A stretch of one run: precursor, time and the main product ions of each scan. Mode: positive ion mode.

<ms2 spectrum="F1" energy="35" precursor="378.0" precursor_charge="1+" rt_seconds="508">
<MZ>310.0</MZ>
<rel>100</rel>
</ms2>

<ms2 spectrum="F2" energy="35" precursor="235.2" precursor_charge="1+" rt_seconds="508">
<MZ>86.1</MZ>
<rel>100</rel>
</ms2>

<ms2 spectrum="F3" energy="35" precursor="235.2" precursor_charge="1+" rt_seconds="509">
<MZ>86.1</MZ>
<rel>100</rel>
</ms2>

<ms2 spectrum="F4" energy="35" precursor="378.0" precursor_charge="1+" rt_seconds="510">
<MZ>310.0</MZ>
<rel>100</rel>
</ms2>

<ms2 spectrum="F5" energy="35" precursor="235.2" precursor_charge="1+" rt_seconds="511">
<MZ>86.1</MZ>
<rel>100</rel>
</ms2>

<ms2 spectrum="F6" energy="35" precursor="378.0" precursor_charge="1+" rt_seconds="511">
<MZ>310.0</MZ>
<rel>100</rel>
</ms2>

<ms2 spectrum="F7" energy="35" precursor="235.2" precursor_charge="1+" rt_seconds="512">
<MZ>86.1</MZ>
<rel>100</rel>
</ms2>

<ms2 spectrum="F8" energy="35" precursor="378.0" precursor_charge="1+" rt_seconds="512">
<MZ>310.0</MZ>
<rel>100</rel>
</ms2>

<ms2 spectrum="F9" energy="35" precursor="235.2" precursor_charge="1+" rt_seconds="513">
<MZ>86.1</MZ>
<rel>100</rel>
</ms2>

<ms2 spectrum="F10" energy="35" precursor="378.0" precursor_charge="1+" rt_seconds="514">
<MZ>310.0</MZ>
<rel>100</rel>
</ms2>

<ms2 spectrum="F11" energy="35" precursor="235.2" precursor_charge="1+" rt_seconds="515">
<MZ>86.1</MZ>
<rel>100</rel>
</ms2>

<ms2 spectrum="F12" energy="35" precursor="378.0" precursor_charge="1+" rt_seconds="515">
<MZ>310.0</MZ>
<rel>100</rel>
</ms2>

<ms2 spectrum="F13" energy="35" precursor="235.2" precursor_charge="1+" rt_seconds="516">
<MZ>86.1</MZ>
<rel>100</rel>
</ms2>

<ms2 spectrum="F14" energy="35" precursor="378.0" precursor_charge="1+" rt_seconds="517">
<MZ>310.0</MZ>
<rel>100</rel>
</ms2>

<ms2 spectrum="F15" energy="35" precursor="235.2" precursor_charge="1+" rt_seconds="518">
<MZ>86.1</MZ>
<rel>100</rel>
</ms2>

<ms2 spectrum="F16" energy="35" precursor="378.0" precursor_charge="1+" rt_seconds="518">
<MZ>310.0</MZ>
<rel>100</rel>
</ms2>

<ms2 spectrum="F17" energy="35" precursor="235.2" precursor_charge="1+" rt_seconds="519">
<MZ>86.1</MZ>
<rel>100</rel>
</ms2>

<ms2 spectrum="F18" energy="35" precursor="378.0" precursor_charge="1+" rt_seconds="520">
<MZ>310.0</MZ>
<rel>100</rel>
</ms2>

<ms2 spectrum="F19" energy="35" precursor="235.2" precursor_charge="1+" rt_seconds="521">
<MZ>86.1</MZ>
<rel>100</rel>
</ms2>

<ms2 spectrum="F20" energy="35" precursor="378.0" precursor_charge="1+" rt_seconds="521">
<MZ>310.0</MZ>
<rel>100</rel>
</ms2>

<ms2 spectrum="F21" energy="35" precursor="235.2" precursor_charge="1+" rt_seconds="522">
<MZ>86.1</MZ>
<rel>100</rel>
</ms2>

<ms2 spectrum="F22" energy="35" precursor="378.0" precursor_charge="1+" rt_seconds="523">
<MZ>310.0</MZ>
<rel>100</rel>
</ms2>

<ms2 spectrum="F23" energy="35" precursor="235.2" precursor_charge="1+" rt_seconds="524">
<MZ>86.1</MZ>
<rel>100</rel>
</ms2>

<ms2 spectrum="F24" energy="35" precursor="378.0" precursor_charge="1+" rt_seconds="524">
<MZ>310.0</MZ>
<rel>100</rel>
</ms2>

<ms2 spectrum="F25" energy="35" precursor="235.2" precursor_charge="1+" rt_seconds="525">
<MZ>86.1</MZ>
<rel>100</rel>
</ms2>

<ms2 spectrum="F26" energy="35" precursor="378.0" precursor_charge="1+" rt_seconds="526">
<MZ>310.0</MZ>
<rel>100</rel>
</ms2>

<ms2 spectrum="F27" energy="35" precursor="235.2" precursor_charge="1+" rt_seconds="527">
<MZ>86.1</MZ>
<rel>100</rel>
</ms2>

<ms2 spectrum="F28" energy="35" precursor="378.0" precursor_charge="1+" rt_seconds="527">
<MZ>310.0</MZ>
<rel>100</rel>
</ms2>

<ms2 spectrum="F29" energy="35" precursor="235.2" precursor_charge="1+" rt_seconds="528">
<MZ>86.1</MZ>
<rel>100</rel>
</ms2>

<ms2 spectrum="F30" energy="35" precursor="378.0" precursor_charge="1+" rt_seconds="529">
<MZ>310.0</MZ>
<rel>100</rel>
</ms2>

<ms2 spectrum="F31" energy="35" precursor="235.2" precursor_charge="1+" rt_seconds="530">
<MZ>86.1</MZ>
<rel>100</rel>
</ms2>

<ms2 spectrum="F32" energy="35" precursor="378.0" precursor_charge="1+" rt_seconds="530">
<MZ>310.0</MZ>
<rel>100</rel>
</ms2>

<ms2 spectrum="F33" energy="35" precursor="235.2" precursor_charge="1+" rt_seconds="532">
<MZ>86.1</MZ>
<rel>100</rel>
</ms2>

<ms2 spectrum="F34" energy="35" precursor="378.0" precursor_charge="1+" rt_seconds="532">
<MZ>310.0</MZ>
<rel>100</rel>
</ms2>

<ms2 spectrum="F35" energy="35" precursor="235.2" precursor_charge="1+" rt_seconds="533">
<MZ>86.1</MZ>
<rel>100</rel>
</ms2>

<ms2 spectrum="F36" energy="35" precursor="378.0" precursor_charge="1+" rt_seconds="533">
<MZ>310.0</MZ>
<rel>100</rel>
</ms2>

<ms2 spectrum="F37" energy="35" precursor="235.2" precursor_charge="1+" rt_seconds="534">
<MZ>86.1</MZ>
<rel>100</rel>
</ms2>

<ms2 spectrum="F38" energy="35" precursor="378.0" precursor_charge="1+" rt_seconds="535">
<MZ>310.0</MZ>
<rel>100</rel>
</ms2>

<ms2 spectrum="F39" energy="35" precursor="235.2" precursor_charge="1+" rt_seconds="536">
<MZ>86.1</MZ>
<rel>100</rel>
</ms2>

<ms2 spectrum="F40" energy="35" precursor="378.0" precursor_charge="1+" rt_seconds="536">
<MZ>310.0</MZ>
<rel>100</rel>
</ms2>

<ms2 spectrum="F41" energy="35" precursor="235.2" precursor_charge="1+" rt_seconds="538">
<MZ>86.1</MZ>
<rel>100</rel>
</ms2>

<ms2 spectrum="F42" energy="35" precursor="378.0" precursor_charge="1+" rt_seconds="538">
<MZ>309.9</MZ>
<rel>100</rel>
</ms2>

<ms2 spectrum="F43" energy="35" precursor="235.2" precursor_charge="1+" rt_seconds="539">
<MZ>86.1</MZ>
<rel>100</rel>
</ms2>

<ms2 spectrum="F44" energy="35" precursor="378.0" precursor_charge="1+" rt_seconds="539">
<MZ>310.0</MZ>
<rel>100</rel>
</ms2>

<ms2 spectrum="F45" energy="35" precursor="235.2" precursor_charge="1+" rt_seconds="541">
<MZ>86.1</MZ>
<rel>100</rel>
</ms2>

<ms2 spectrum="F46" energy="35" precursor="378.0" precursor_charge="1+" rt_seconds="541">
<MZ>310.0</MZ>
<rel>100</rel>
</ms2>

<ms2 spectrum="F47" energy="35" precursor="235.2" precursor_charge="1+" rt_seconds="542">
<MZ>86.1</MZ>
<rel>100</rel>
</ms2>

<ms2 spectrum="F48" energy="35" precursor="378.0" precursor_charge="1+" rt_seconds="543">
<MZ>310.0</MZ>
<rel>100</rel>
</ms2>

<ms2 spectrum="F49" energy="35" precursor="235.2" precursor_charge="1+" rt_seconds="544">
<MZ>86.1</MZ>
<rel>100</rel>
</ms2>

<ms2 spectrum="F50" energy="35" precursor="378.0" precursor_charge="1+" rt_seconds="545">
<MZ>310.0</MZ>
<rel>100</rel>
</ms2>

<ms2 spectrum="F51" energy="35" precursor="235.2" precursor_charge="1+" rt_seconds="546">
<MZ>86.1</MZ>
<rel>100</rel>
</ms2>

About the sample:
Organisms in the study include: Glycyrrhiza glabra, Glycyrrhiza pallidiflora, Glycyrrhiza uralensis
Acquired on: LTQ-FT (Thermo Fisher Scientific)
This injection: tissue: leaf; organism: Glycyrrhiza uralensis; isolate: KDRI2022_SE34_GU0001
Project: Comparison of leaf metabolits among Glycyrrhiza species
Repository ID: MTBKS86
